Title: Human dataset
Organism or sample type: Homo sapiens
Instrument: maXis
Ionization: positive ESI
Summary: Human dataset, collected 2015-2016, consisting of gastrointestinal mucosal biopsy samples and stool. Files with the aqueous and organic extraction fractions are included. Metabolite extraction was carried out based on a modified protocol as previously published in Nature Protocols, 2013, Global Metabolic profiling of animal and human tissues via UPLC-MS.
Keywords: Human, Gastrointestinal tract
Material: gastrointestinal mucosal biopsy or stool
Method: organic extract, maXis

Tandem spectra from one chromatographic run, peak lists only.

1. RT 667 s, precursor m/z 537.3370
**Dominant (above 50% of base peak)** 537.336
**Minor (below 15%)** 97.103; 141.086; 144.113; 184.075; 184.174; 195.062; 264.279; 268.280; 300.302; 319.184; 339.258; 479.423; 526.081

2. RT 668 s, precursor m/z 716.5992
**Dominant (above 50% of base peak)** 184.082; 264.280
**Intermediate (15-50%)** 252.280; 265.283; 518.517
**Minor (below 15%)** 253.283; 282.291; 506.517; 519.523; 520.533; 536.531; 537.533; 577.544; 698.589

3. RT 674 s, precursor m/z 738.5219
**Dominant (above 50% of base peak)** 184.066; 738.523
**Intermediate (15-50%)** 146.975; 185.069
**Minor (below 15%)** 203.170; 264.257; 282.260; 313.265; 337.161; 537.509; 556.480; 597.470; 598.466; 599.481

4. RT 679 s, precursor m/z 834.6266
**Dominant (above 50% of base peak)** 184.079
**Intermediate (15-50%)** 146.986; 651.552; 652.557; 775.550; 834.625
**Minor (below 15%)** 185.082; 629.566; 630.575; 649.540; 653.562; 776.560; 777.552; 832.601

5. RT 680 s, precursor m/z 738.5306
**Dominant (above 50% of base peak)** 184.079; 597.506; 598.509
**Intermediate (15-50%)** 311.267; 312.268; 330.290; 599.517
**Minor (below 15%)** 109.103; 135.120; 146.985; 147.122; 185.080; 203.185; 264.277

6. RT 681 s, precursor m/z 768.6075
**Dominant (above 50% of base peak)** 184.079
**Intermediate (15-50%)** 146.986; 337.284; 627.552; 629.569; 709.538; 768.614
**Minor (below 15%)** 185.081; 335.269; 361.285; 563.557; 585.544; 630.591; 710.541

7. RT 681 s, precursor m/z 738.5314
**Dominant (above 50% of base peak)** 597.507
**Intermediate (15-50%)** 184.078; 311.268; 598.510; 599.522
**Minor (below 15%)** 105.074; 135.121; 149.137; 203.187; 237.232; 269.236; 312.269; 556.526; 600.525

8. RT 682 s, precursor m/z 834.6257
**Dominant (above 50% of base peak)** 184.079
**Intermediate (15-50%)** 146.986; 651.555; 652.558; 775.549; 776.553; 834.624
**Minor (below 15%)** 185.081; 575.518; 577.534; 629.569; 652.610; 653.564; 832.605

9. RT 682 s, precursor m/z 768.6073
**Dominant (above 50% of base peak)** 184.079
**Intermediate (15-50%)** 146.985; 629.564; 709.539; 768.614
**Minor (below 15%)** 185.082; 335.265; 337.284; 339.301; 341.313; 563.559; 627.560; 628.562; 710.541

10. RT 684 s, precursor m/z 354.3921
**Dominant (above 50% of base peak)** 284.309; 354.393
**Intermediate (15-50%)** 184.083; 264.283
**Minor (below 15%)** 125.006; 135.121; 144.147; 148.091; 158.161; 185.086; 265.283; 265.333; 285.314; 286.313

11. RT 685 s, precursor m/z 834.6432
**Dominant (above 50% of base peak)** 146.988; 184.083
**Intermediate (15-50%)** 651.565; 775.570; 834.640
**Minor (below 15%)** 185.087; 233.096; 575.533; 629.585; 652.575; 653.584; 776.572; 777.571; 832.635

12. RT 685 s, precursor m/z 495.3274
**Dominant (above 50% of base peak)** 495.327
**Intermediate (15-50%)** 184.080
**Minor (below 15%)** 109.125; 149.143; 155.117; 167.118; 168.060; 189.014; 199.059; 287.115; 293.989; 297.879; 381.299; 465.901

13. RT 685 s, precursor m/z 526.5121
**Dominant (above 50% of base peak)** 526.509
**Intermediate (15-50%)** 93.071; 184.078; 339.315; 467.437; 524.447
**Minor (below 15%)** 135.123; 153.096; 235.015; 243.266; 336.979; 339.227; 391.324; 425.058

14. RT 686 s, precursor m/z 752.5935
**Dominant (above 50% of base peak)** 184.083
**Intermediate (15-50%)** 146.988; 361.292; 363.306; 392.312
**Minor (below 15%)** 185.086; 186.087; 307.317; 362.297; 547.501; 569.481; 613.590; 693.481; 694.486

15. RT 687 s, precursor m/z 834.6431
**Dominant (above 50% of base peak)** 184.082
**Intermediate (15-50%)** 146.989; 185.085; 651.565; 775.573; 834.641
**Minor (below 15%)** 186.086; 283.034; 629.583; 650.624; 652.570; 653.576; 773.553; 776.568

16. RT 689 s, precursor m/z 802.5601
**Dominant (above 50% of base peak)** 184.078
**Intermediate (15-50%)** 146.986; 619.487; 802.560
**Minor (below 15%)** 123.118; 185.082; 203.185; 311.265; 597.504; 620.491; 621.494; 659.615; 743.484; 744.486

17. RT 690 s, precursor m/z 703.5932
**Dominant (above 50% of base peak)** 184.078
**Intermediate (15-50%)** 264.276
**Minor (below 15%)** 125.003; 185.080; 252.276; 265.279; 282.285; 283.292; 502.510; 520.522; 521.528

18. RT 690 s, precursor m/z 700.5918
**Dominant (above 50% of base peak)** 184.078; 264.275
**Intermediate (15-50%)** 265.278
**Minor (below 15%)** 185.080; 252.274; 256.268; 266.282; 282.287; 339.300; 502.509; 503.513; 520.524; 521.524; 682.580

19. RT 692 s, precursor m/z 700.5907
**Dominant (above 50% of base peak)** 264.275
**Intermediate (15-50%)** 184.078; 265.279
**Minor (below 15%)** 252.275; 253.277; 282.286; 283.290; 339.297; 502.509; 504.528; 520.521; 521.524; 682.576; 683.583

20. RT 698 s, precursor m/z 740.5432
**Dominant (above 50% of base peak)** 184.078; 599.518
**Intermediate (15-50%)** 313.282; 597.503; 598.508; 600.521; 601.531; 603.549
**Minor (below 15%)** 149.134; 263.246; 306.284; 314.287; 337.283; 602.535

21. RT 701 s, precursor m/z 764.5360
**Dominant (above 50% of base peak)** 184.076
**Intermediate (15-50%)** 623.513
**Minor (below 15%)** 119.086; 125.002; 164.009; 185.079; 186.081; 337.279; 339.296; 577.525; 578.529; 624.519; 625.522; 709.525

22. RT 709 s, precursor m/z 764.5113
**Dominant (above 50% of base peak)** 184.070
**Intermediate (15-50%)** 146.979; 623.495
**Minor (below 15%)** 164.006; 185.073; 337.270; 339.285; 561.482; 577.510; 583.460; 584.465; 624.497; 707.453; 708.456

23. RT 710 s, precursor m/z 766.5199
**Dominant (above 50% of base peak)** 184.069
**Intermediate (15-50%)** 146.978; 623.491
**Minor (below 15%)** 185.073; 339.280; 561.476; 583.455; 584.460; 624.493; 625.498; 627.521; 707.450; 708.450; 766.521

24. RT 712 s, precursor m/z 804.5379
**Dominant (above 50% of base peak)** 184.070
**Minor (below 15%)** 146.979; 185.073; 599.494; 621.473; 622.476; 745.465; 746.469; 804.537

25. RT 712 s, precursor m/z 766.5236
**Dominant (above 50% of base peak)** 184.070
**Intermediate (15-50%)** 146.978; 623.493
**Minor (below 15%)** 185.073; 337.267; 339.282; 561.475; 583.460; 584.461; 624.496; 627.518; 707.450; 708.450; 766.524

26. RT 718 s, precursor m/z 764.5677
**Dominant (above 50% of base peak)** 184.083; 623.539
**Intermediate (15-50%)** 624.542
**Minor (below 15%)** 119.092; 146.989; 159.125; 185.087; 186.087; 239.251; 313.292; 354.298; 385.297; 625.546; 627.568

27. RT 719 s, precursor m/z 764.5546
**Dominant (above 50% of base peak)** 184.080
**Intermediate (15-50%)** 623.527; 624.531
**Minor (below 15%)** 117.074; 125.004; 131.090; 133.105; 146.987; 159.122; 185.083; 239.245; 313.285; 354.293; 625.537

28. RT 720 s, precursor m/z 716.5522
**Dominant (above 50% of base peak)** 184.080; 575.525
**Intermediate (15-50%)** 576.529; 577.538
**Minor (below 15%)** 95.088; 109.105; 121.104; 137.136; 239.246; 282.289; 306.290; 339.300; 573.507; 578.550

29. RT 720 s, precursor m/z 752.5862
**Dominant (above 50% of base peak)** 184.080
**Intermediate (15-50%)** 361.287
**Minor (below 15%)** 146.987; 185.083; 203.186; 325.288; 337.287; 362.291; 363.299; 392.307; 570.543; 611.536; 612.530; 694.539

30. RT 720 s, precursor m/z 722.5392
**Dominant (above 50% of base peak)** 184.080
**Intermediate (15-50%)** 359.270
**Minor (below 15%)** 121.106; 185.084; 266.295; 279.283; 337.286; 360.277; 361.285; 364.278; 577.537; 578.544; 579.554; 583.531

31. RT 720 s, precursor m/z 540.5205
**Dominant (above 50% of base peak)** 540.521
**Minor (below 15%)** 113.005; 123.118; 144.106; 165.171; 207.224; 275.136; 285.312; 379.405; 399.429; 413.351; 450.116; 481.444; 487.297

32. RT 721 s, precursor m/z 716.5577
**Dominant (above 50% of base peak)** 184.082; 575.530
**Intermediate (15-50%)** 576.534; 577.543
**Minor (below 15%)** 95.091; 109.106; 149.140; 239.250; 263.249; 265.265; 306.293; 313.287; 339.306; 578.546

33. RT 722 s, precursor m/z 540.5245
**Dominant (above 50% of base peak)** 540.525
**Intermediate (15-50%)** 144.107
**Minor (below 15%)** 123.121; 181.167; 183.225; 252.108; 254.311; 264.281; 287.087; 361.189; 405.819; 478.942; 481.444; 482.444

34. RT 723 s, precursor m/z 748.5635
**Dominant (above 50% of base peak)** 184.082
**Intermediate (15-50%)** 361.291; 605.578
**Minor (below 15%)** 125.005; 185.085; 203.189; 265.264; 359.274; 360.278; 362.295; 388.280; 390.293; 606.581; 746.637

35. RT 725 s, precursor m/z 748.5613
**Dominant (above 50% of base peak)** 184.081
**Intermediate (15-50%)** 359.274; 361.289; 605.576
**Minor (below 15%)** 185.084; 292.313; 360.275; 362.292; 388.277; 390.293; 606.579; 607.535; 608.535; 746.636

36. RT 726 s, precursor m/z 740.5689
**Dominant (above 50% of base peak)** 599.541
**Intermediate (15-50%)** 313.293; 600.544
**Minor (below 15%)** 119.092; 133.108; 184.084; 203.191; 239.251; 282.295; 314.295; 330.299; 361.294; 367.306; 601.547

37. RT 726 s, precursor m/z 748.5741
**Dominant (above 50% of base peak)** 184.084; 359.279
**Intermediate (15-50%)** 360.283; 361.295; 390.299; 605.587; 606.590
**Minor (below 15%)** 95.090; 119.092; 185.087; 201.175; 362.297; 388.284; 607.545

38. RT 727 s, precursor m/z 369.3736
**Dominant (above 50% of base peak)** 147.125; 161.141
**Intermediate (15-50%)** 105.076; 107.091; 109.106; 119.092; 133.108; 135.124; 149.141; 175.157; 215.192; 369.374
**Minor (below 15%)** 121.107; 159.125

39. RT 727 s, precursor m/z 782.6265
**Dominant (above 50% of base peak)** 184.089
**Intermediate (15-50%)** 185.088; 782.624
**Minor (below 15%)** 125.008; 186.089; 496.371

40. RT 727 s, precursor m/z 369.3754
**Dominant (above 50% of base peak)** 147.125; 161.142
**Intermediate (15-50%)** 95.091; 105.076; 109.107; 119.092; 133.109; 135.124; 149.142; 175.158; 215.192; 369.375
**Minor (below 15%)** 107.091; 159.126

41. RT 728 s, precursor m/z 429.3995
**Dominant (above 50% of base peak)** 165.101
**Intermediate (15-50%)** 149.105; 163.121; 177.101; 191.119; 205.134
**Minor (below 15%)** 135.088; 137.103; 164.126; 166.103; 175.122; 201.139; 219.150; 429.399

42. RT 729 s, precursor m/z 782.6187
**Dominant (above 50% of base peak)** 184.087
**Intermediate (15-50%)** 125.006; 185.086; 782.615
**Minor (below 15%)** 166.071; 186.087; 496.366

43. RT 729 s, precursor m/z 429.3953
**Dominant (above 50% of base peak)** 165.099
**Intermediate (15-50%)** 163.119; 177.099; 191.116; 205.133
**Minor (below 15%)** 137.102; 149.103; 166.103; 175.120; 177.137; 192.120; 219.151; 233.167; 429.399

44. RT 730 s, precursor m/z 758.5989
**Dominant (above 50% of base peak)** 184.082
**Intermediate (15-50%)** 185.083; 758.598
**Minor (below 15%)** 125.003; 186.083

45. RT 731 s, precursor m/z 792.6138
**Dominant (above 50% of base peak)** 184.078
**Intermediate (15-50%)** 605.570
**Minor (below 15%)** 125.003; 146.985; 185.081; 352.296; 354.311; 606.572; 621.502; 649.540; 650.545; 651.542; 790.592; 792.611

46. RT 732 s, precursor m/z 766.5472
**Dominant (above 50% of base peak)** 184.074; 625.524
**Intermediate (15-50%)** 339.292; 626.526
**Minor (below 15%)** 119.085; 146.983; 185.078; 186.079; 187.082; 203.179; 265.254; 330.278; 340.296; 627.538

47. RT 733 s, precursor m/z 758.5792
**Dominant (above 50% of base peak)** 184.078
**Intermediate (15-50%)** 125.000; 185.077; 758.577
**Minor (below 15%)** 104.107; 166.063; 186.078; 496.343

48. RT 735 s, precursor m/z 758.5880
**Dominant (above 50% of base peak)** 184.080
**Intermediate (15-50%)** 125.002; 185.079; 758.586
**Minor (below 15%)** 98.985; 186.081; 496.347

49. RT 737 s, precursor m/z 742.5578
**Dominant (above 50% of base peak)** 601.536
**Intermediate (15-50%)** 599.520; 602.538; 603.545
**Minor (below 15%)** 95.087; 109.103; 184.077; 263.243; 265.259; 306.287; 313.282; 314.285; 600.520; 605.566

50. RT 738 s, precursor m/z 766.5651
**Dominant (above 50% of base peak)** 625.542
**Intermediate (15-50%)** 184.079; 339.300; 626.544
**Minor (below 15%)** 119.089; 121.104; 133.105; 135.120; 203.186; 265.261; 330.290; 340.304; 361.286; 627.547

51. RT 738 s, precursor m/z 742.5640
**Dominant (above 50% of base peak)** 601.540
**Intermediate (15-50%)** 602.543
**Minor (below 15%)** 109.104; 184.079; 263.245; 265.261; 306.289; 313.285; 337.284; 339.301; 599.523; 600.528; 603.548; 605.568

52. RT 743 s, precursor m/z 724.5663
**Dominant (above 50% of base peak)** 361.293
**Intermediate (15-50%)** 184.082; 362.297; 364.280
**Minor (below 15%)** 119.091; 121.107; 133.106; 185.085; 203.190; 266.299; 269.240; 279.282; 330.297; 583.539

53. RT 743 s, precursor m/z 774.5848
**Dominant (above 50% of base peak)** 184.082; 385.294
**Intermediate (15-50%)** 339.307
**Minor (below 15%)** 109.106; 131.088; 145.109; 185.086; 305.300; 337.293; 340.311; 386.297; 390.297; 631.601; 633.549

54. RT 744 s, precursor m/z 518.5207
**Dominant (above 50% of base peak)** 262.266
**Intermediate (15-50%)** 263.268; 280.276
**Minor (below 15%)** 57.968; 94.066; 108.084; 135.125; 168.186; 179.905; 221.096; 250.262; 261.822; 264.282; 280.348

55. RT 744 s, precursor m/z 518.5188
**Dominant (above 50% of base peak)** 262.265
**Intermediate (15-50%)** 263.268
**Minor (below 15%)** 94.914; 123.124; 133.103; 184.080; 203.188; 236.249; 250.264; 251.268; 256.273; 262.312; 280.276; 281.280

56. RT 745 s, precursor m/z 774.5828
**Dominant (above 50% of base peak)** 184.082; 385.292
**Intermediate (15-50%)** 337.292; 339.303; 386.295; 390.296
**Minor (below 15%)** 95.089; 107.089; 119.090; 292.311; 340.312; 631.598; 632.602; 633.602

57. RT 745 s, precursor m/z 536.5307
**Dominant (above 50% of base peak)** 262.266
**Intermediate (15-50%)** 263.269; 280.277
**Minor (below 15%)** 250.265; 251.268; 256.275; 264.278; 281.279; 518.519

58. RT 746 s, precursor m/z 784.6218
**Dominant (above 50% of base peak)** 184.083
**Intermediate (15-50%)** 185.084; 784.619
**Minor (below 15%)** 125.005; 186.085

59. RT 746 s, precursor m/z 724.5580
**Dominant (above 50% of base peak)** 361.289
**Intermediate (15-50%)** 184.081; 279.279; 362.291; 364.276
**Minor (below 15%)** 119.090; 121.106; 133.106; 135.121; 203.187; 266.295; 330.292; 365.280; 583.533

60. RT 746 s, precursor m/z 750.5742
**Dominant (above 50% of base peak)** 361.288; 387.304
**Intermediate (15-50%)** 184.080; 203.185; 362.291; 364.274; 388.309; 390.292; 606.578; 609.546
**Minor (below 15%)** 175.154; 269.237; 385.291; 610.550

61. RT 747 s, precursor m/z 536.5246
**Dominant (above 50% of base peak)** 262.263
**Intermediate (15-50%)** 263.267; 280.273
**Minor (below 15%)** 236.248; 250.263; 251.265; 264.276; 281.279; 500.501; 518.516

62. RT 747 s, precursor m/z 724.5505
**Dominant (above 50% of base peak)** 361.285
**Intermediate (15-50%)** 279.276; 362.288; 364.273
**Minor (below 15%)** 119.088; 121.104; 133.105; 135.121; 184.077; 203.185; 266.292; 269.233; 365.276; 583.527

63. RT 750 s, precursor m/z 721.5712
**Dominant (above 50% of base peak)** 361.281
**Intermediate (15-50%)** 184.076; 279.274; 364.268
**Minor (below 15%)** 107.086; 119.087; 121.102; 133.103; 175.150; 203.183; 266.288; 269.231; 362.283; 583.520

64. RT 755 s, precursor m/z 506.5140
**Dominant (above 50% of base peak)** 250.263
**Intermediate (15-50%)** 251.265; 264.277
**Minor (below 15%)** 95.089; 111.118; 236.242; 238.262; 239.266; 245.201; 252.274; 254.261; 256.278; 268.274; 269.281

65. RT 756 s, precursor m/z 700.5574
**Dominant (above 50% of base peak)** 337.288
**Intermediate (15-50%)** 338.291
**Minor (below 15%)** 123.120; 184.079; 263.246; 266.294; 279.279; 306.289; 311.269; 313.287; 337.338; 339.302; 364.275; 559.531

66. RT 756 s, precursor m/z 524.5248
**Dominant (above 50% of base peak)** 250.263
**Intermediate (15-50%)** 251.266; 268.275
**Minor (below 15%)** 236.245; 238.261; 239.267; 256.273; 264.279; 265.278; 269.279; 506.513

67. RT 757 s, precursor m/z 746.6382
**Dominant (above 50% of base peak)** 184.090; 361.307
**Intermediate (15-50%)** 390.312
**Minor (below 15%)** 105.079; 121.112; 185.093; 203.197; 269.250; 292.326; 305.313; 330.308; 602.578; 605.607; 609.579

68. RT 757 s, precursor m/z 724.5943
**Dominant (above 50% of base peak)** 361.307
**Intermediate (15-50%)** 133.113; 266.308; 269.250; 279.293; 337.304; 362.309; 364.293; 585.576
**Minor (below 15%)** 105.078; 147.129; 184.090; 203.197; 586.579

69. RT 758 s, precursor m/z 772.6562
**Dominant (above 50% of base peak)** 184.090
**Minor (below 15%)** 125.011; 164.022; 185.094; 387.324; 627.590; 628.596; 629.601; 631.621; 632.631; 729.547; 730.552; 769.664; 772.656

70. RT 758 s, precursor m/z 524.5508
**Dominant (above 50% of base peak)** 250.275
**Intermediate (15-50%)** 251.279; 264.292; 268.286
**Minor (below 15%)** 127.123; 236.262; 238.274; 252.291; 256.288; 265.295; 268.326; 269.287; 282.312; 489.508

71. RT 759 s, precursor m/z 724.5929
**Dominant (above 50% of base peak)** 337.303; 361.305
**Intermediate (15-50%)** 338.304; 362.308; 364.294; 583.560; 585.576; 586.577
**Minor (below 15%)** 119.095; 203.197; 269.251; 279.292; 287.262; 390.315

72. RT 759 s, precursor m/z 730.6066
**Dominant (above 50% of base peak)** 589.573
**Intermediate (15-50%)** 184.089; 337.304; 338.305; 339.319; 590.576
**Minor (below 15%)** 107.095; 109.110; 123.128; 263.258; 306.306; 340.326; 586.578; 591.578

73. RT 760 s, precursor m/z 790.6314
**Dominant (above 50% of base peak)** 184.090
**Intermediate (15-50%)** 185.093; 605.604
**Minor (below 15%)** 125.011; 186.094; 341.335; 352.316; 606.607; 607.611; 651.594; 652.595; 788.685

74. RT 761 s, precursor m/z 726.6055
**Dominant (above 50% of base peak)** 337.303
**Intermediate (15-50%)** 338.306; 339.316; 361.305; 364.293; 390.308; 585.573; 589.571
**Minor (below 15%)** 119.095; 279.292; 292.321; 362.307; 391.314; 586.577

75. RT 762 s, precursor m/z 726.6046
**Dominant (above 50% of base peak)** 337.302
**Intermediate (15-50%)** 338.305; 361.303; 589.569
**Minor (below 15%)** 95.092; 135.128; 203.194; 292.324; 306.305; 339.314; 364.294; 390.310; 585.572; 586.572

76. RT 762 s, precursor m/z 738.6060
**Dominant (above 50% of base peak)** 361.304
**Intermediate (15-50%)** 184.088; 293.308; 362.306; 378.307; 599.557; 601.570
**Minor (below 15%)** 133.113; 203.196; 269.247; 280.324; 379.308; 452.355; 597.571

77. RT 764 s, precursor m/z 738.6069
**Dominant (above 50% of base peak)** 361.304
**Intermediate (15-50%)** 184.088; 203.196; 293.308; 362.307; 378.308; 601.569
**Minor (below 15%)** 121.110; 129.066; 135.127; 269.250; 280.324; 597.573; 599.558

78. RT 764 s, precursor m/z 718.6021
**Dominant (above 50% of base peak)** 184.088; 577.567
**Intermediate (15-50%)** 575.552; 578.569
**Minor (below 15%)** 135.129; 185.094; 186.092; 239.255; 265.278; 308.322; 313.304; 338.303; 576.555; 579.584

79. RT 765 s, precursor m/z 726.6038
**Dominant (above 50% of base peak)** 337.301
**Intermediate (15-50%)** 338.304; 361.304; 390.309; 585.569
**Minor (below 15%)** 107.093; 121.111; 161.145; 263.257; 339.316; 362.306; 363.320; 586.576; 589.566

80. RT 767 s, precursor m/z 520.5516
**Dominant (above 50% of base peak)** 264.289
**Intermediate (15-50%)** 252.290; 265.292; 282.301
**Minor (below 15%)** 121.109; 153.928; 191.193; 236.252; 253.295; 256.287; 265.264; 266.296; 316.261; 520.559

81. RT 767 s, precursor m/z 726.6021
**Dominant (above 50% of base peak)** 337.301
**Intermediate (15-50%)** 338.302; 339.313; 361.302; 390.308
**Minor (below 15%)** 109.110; 133.111; 279.290; 363.318; 364.291; 585.575; 586.571; 587.586; 589.566

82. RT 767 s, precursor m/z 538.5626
**Dominant (above 50% of base peak)** 264.290
**Intermediate (15-50%)** 265.293
**Minor (below 15%)** 252.289; 266.295; 282.302; 283.305; 520.550

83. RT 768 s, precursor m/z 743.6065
**Dominant (above 50% of base peak)** 184.088
**Intermediate (15-50%)** 601.568; 605.600
**Minor (below 15%)** 121.111; 135.123; 185.090; 265.274; 306.303; 308.319; 362.308; 363.314; 602.567; 603.579; 604.591

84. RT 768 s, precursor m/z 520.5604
**Dominant (above 50% of base peak)** 264.294
**Intermediate (15-50%)** 252.291; 265.297
**Minor (below 15%)** 253.295; 256.288; 282.306; 283.309

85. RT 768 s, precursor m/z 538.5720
**Dominant (above 50% of base peak)** 264.295
**Intermediate (15-50%)** 265.297; 282.306
**Minor (below 15%)** 252.293; 283.309; 520.558

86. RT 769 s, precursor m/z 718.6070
**Dominant (above 50% of base peak)** 577.575
**Intermediate (15-50%)** 184.091; 578.576
**Minor (below 15%)** 111.128; 135.127; 239.257; 265.278; 282.305; 308.325; 313.298; 339.321; 575.560; 576.558; 579.578

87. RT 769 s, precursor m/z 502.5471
**Dominant (above 50% of base peak)** 264.293
**Intermediate (15-50%)** 265.298
**Minor (below 15%)** 109.111; 129.067; 175.163; 191.187; 203.197; 229.972; 256.295; 265.161; 265.328; 470.412; 499.397; 500.335

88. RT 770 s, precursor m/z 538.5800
**Dominant (above 50% of base peak)** 264.300
**Intermediate (15-50%)** 252.297; 265.302; 282.311
**Minor (below 15%)** 253.299; 256.292; 264.830; 266.305; 283.313; 520.567

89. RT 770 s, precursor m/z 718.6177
**Dominant (above 50% of base peak)** 577.583
**Intermediate (15-50%)** 184.093; 578.586
**Minor (below 15%)** 109.113; 149.149; 239.263; 265.280; 266.283; 308.329; 313.306; 339.326; 340.328; 575.565; 579.588

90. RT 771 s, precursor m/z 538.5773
**Dominant (above 50% of base peak)** 264.299
**Intermediate (15-50%)** 252.295; 265.300; 282.309
**Minor (below 15%)** 253.298; 256.290; 264.829; 266.303; 283.312; 520.564

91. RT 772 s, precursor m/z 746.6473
**Dominant (above 50% of base peak)** 184.092
**Intermediate (15-50%)** 361.313; 602.589; 603.598; 605.610
**Minor (below 15%)** 119.099; 121.117; 125.013; 129.069; 135.131; 149.147; 185.097; 604.600; 606.620
